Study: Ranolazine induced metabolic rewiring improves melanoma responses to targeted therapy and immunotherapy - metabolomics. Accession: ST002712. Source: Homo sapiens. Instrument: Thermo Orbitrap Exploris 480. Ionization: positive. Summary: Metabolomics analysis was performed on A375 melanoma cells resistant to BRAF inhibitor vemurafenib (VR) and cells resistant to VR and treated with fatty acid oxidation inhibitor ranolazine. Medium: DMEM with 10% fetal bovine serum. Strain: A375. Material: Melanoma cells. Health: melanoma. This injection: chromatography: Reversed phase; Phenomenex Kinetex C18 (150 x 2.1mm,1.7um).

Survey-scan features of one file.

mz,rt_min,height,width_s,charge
274.201,2.15,5.9e4,2,-
440.358,2.15,5.3e4,4,-
239.201,2.15,4.8e4,3,-
198.185,2.15,5.8e5,2,-
171.138,2.15,1.9e5,4,-
299.183,2.15,1.8e5,4,-
331.002,2.15,1.7e5,1,-
277.201,2.15,1.5e5,3,-
242.212,2.15,8.2e4,2,-
253.180,2.15,6.9e4,7,-
528.411,2.15,6.9e4,4,-
267.195,2.15,6.8e4,4,-
187.108,2.15,5.9e4,6,-
183.988,2.16,7.5e4,2,-
343.266,2.16,7.2e4,7,-
241.180,2.16,6.0e4,7,-
162.076,2.16,4.9e4,2,-
384.322,2.16,1.3e5,2,-
102.092,2.16,8.8e4,19,-
112.520,2.16,8.7e4,3,-
500.277,2.16,8.4e4,2,-
339.214,2.16,8.0e4,1,-
234.132,2.16,7.2e4,16,-
602.273,2.16,6.5e4,4,-
194.154,2.16,6.0e4,1,-
486.364,2.16,5.5e4,1,-
299.222,2.16,5.4e4,2,-
377.115,2.16,1.2e5,1,-
788.046,2.16,1.2e5,5,-
785.085,2.16,7.1e4,7,-
358.165,2.17,4.0e5,2,-
466.329,2.17,2.5e5,4,1
394.142,2.17,2.0e5,1,-
420.181,2.17,1.7e5,2,-
177.055,2.17,1.2e5,2,-
396.139,2.17,8.1e4,1,-
110.018,2.17,7.7e4,8,-
550.351,2.17,6.9e4,4,-
235.097,2.17,6.8e4,1,-
177.127,2.17,4.9e4,2,-
249.206,2.17,1.9e5,2,-
149.023,2.17,1.4e5,2,-
227.201,2.17,1.1e5,2,-
151.112,2.17,1.0e5,2,-
223.097,2.17,8.7e4,2,-
384.181,2.17,8.5e4,1,-
303.309,2.17,5.1e4,2,-
295.190,2.18,2.9e5,2,1
255.196,2.18,1.5e5,3,-
271.188,2.18,1.0e5,2,-
130.098,2.18,6.8e4,4,-
197.103,2.18,5.1e4,4,-
142.123,2.18,3.9e4,3,-
128.118,2.18,8.0e5,3,-
172.170,2.18,2.8e5,2,-
180.124,2.18,7.2e4,9,-
237.185,2.18,5.5e4,3,-
277.177,2.18,4.8e4,1,-
115.964,2.18,3.8e4,3,-
88.076,2.19,2.9e5,39,-
258.279,2.19,1.0e5,5,-
192.124,2.19,5.8e4,1,-
604.289,2.19,5.5e4,4,-
362.226,2.19,5.7e4,6,-
224.012,2.19,5.0e4,2,-
86.097,2.19,4.8e4,12,-
494.073,2.20,2.9e5,2,1
100.112,2.20,2.9e5,38,-
302.305,2.20,1.9e5,4,-
313.530,2.20,1.9e5,2,-
373.295,2.20,1.2e5,2,-
578.273,2.20,1.1e5,2,-
391.306,2.20,9.7e4,1,-
413.288,2.20,9.6e4,1,-
398.327,2.20,7.3e4,8,-
122.521,2.20,7.0e4,1,-
322.259,2.20,7.0e4,14,-
84.056,2.20,4.0e4,2,-
207.159,2.20,3.9e4,2,-
144.066,2.20,3.8e4,2,-
140.082,2.20,9.3e5,4,-
304.300,2.20,4.0e5,4,1
174.128,2.20,3.4e5,65,-
227.409,2.20,1.9e5,5,-
454.374,2.20,1.4e5,2,-
100.039,2.20,1.4e5,5,-
314.528,2.20,7.8e4,2,-
616.463,2.20,7.6e4,2,-
531.106,2.20,7.0e4,1,-
102.055,2.20,5.5e4,7,-
305.232,2.20,5.3e4,6,-
610.184,2.20,4.9e4,11,-
179.107,2.20,5.3e5,1,-
498.400,2.20,1.6e5,3,-
542.426,2.20,1.5e5,5,-
410.348,2.20,1.1e5,3,-
201.185,2.20,7.4e4,4,-
368.301,2.20,6.2e4,1,-
153.127,2.20,6.0e4,1,-
67.042,2.20,5.1e4,35,-
730.538,2.20,4.0e4,3,-
224.988,2.20,4.0e4,5,-
196.156,2.21,6.1e4,8,-
114.091,2.21,5.2e4,14,-
132.066,2.21,4.7e4,3,-
283.190,2.21,4.5e4,2,-
172.956,2.21,1.5e5,19,-
137.133,2.21,5.5e4,1,-
133.079,2.21,4.0e4,9,-
329.269,2.22,2.7e5,2,-
155.129,2.22,2.6e5,4,-
256.227,2.22,2.4e5,2,-
480.202,2.22,1.7e5,2,-
169.145,2.22,1.3e5,9,-
194.140,2.22,9.1e4,9,-
212.201,2.22,8.9e4,2,-
112.519,2.22,5.4e4,3,-
586.453,2.22,5.3e4,4,-
311.258,2.22,4.8e4,3,-
267.195,2.22,3.8e4,2,-
179.093,2.22,3.5e5,1,-
151.098,2.22,2.2e5,2,-
161.082,2.22,1.6e5,4,-
142.097,2.22,6.8e4,6,-
588.432,2.22,6.0e4,1,-
353.230,2.22,5.8e4,2,-
174.090,2.22,4.9e4,2,-
155.992,2.22,4.5e4,7,-
127.106,2.22,4.3e4,5,-
528.272,2.23,8.7e4,1,-
496.385,2.23,6.0e4,4,-
540.411,2.23,5.8e4,4,-
191.143,2.23,1.8e5,2,-
394.242,2.23,1.1e5,4,-
367.332,2.23,8.6e4,1,-
771.575,2.23,7.8e4,10,-
500.380,2.23,7.5e4,2,-
183.021,2.23,7.4e4,24,-
544.406,2.23,6.3e4,1,-
787.039,2.23,6.3e4,5,-
369.261,2.23,5.1e4,2,-
788.546,2.23,5.0e4,2,-
408.332,2.23,4.6e4,4,-
183.080,2.24,1.2e5,1,-
99.014,2.24,1.1e5,2,-
536.166,2.24,7.7e4,18,-
456.353,2.24,7.2e4,2,-
235.133,2.24,6.6e4,2,-
438.191,2.24,5.8e4,18,-
452.358,2.24,5.3e4,4,-
445.772,2.24,4.4e4,3,-
371.327,2.24,2.6e5,2,1
170.096,2.25,4.5e5,3,1
285.206,2.25,1.0e5,2,-
362.290,2.25,8.8e4,4,-
307.248,2.25,8.4e4,2,-
337.105,2.25,7.5e4,1,-
223.064,2.25,4.4e4,2,-
364.306,2.25,4.0e4,1,-
398.732,2.25,3.9e4,5,-
327.253,2.25,3.1e5,3,1
302.233,2.25,2.8e5,2,-
526.293,2.25,2.8e5,2,1
307.188,2.25,2.0e5,2,1
367.246,2.25,1.6e5,4,1
504.096,2.25,1.6e5,1,-
227.201,2.25,1.4e5,2,-
345.264,2.25,1.3e5,3,-
412.327,2.25,7.0e4,1,-
249.182,2.25,6.7e4,2,-
324.274,2.25,6.5e4,2,-
368.301,2.25,6.4e4,1,-
200.996,2.25,4.7e4,17,-
407.258,2.25,4.1e4,5,-
159.969,2.25,1.2e5,19,-
227.410,2.25,1.1e5,3,-
220.608,2.25,5.3e4,2,-
800.047,2.25,4.8e4,8,-
283.227,2.25,4.6e4,6,-
253.216,2.25,4.2e4,6,-
196.017,2.25,3.9e4,5,-
299.258,2.26,2.4e5,2,-
180.990,2.26,1.3e5,29,-
183.988,2.26,1.1e5,25,-
227.124,2.26,9.0e4,1,-
263.222,2.26,5.7e4,2,-
129.127,2.26,4.4e4,1,-
280.248,2.26,4.2e4,1,-
96.068,2.26,1.8e5,3,-
281.247,2.26,1.7e5,2,-
369.060,2.26,1.1e5,1,-
155.994,2.26,7.5e4,6,-
68.049,2.26,6.5e4,2,-
401.249,2.26,6.2e4,10,-
137.082,2.26,5.9e4,13,-
121.064,2.26,5.9e4,4,-
160.074,2.26,5.5e4,3,-
193.122,2.26,5.2e4,2,-
82.053,2.26,5.0e4,5,-
317.269,2.26,4.9e4,1,-
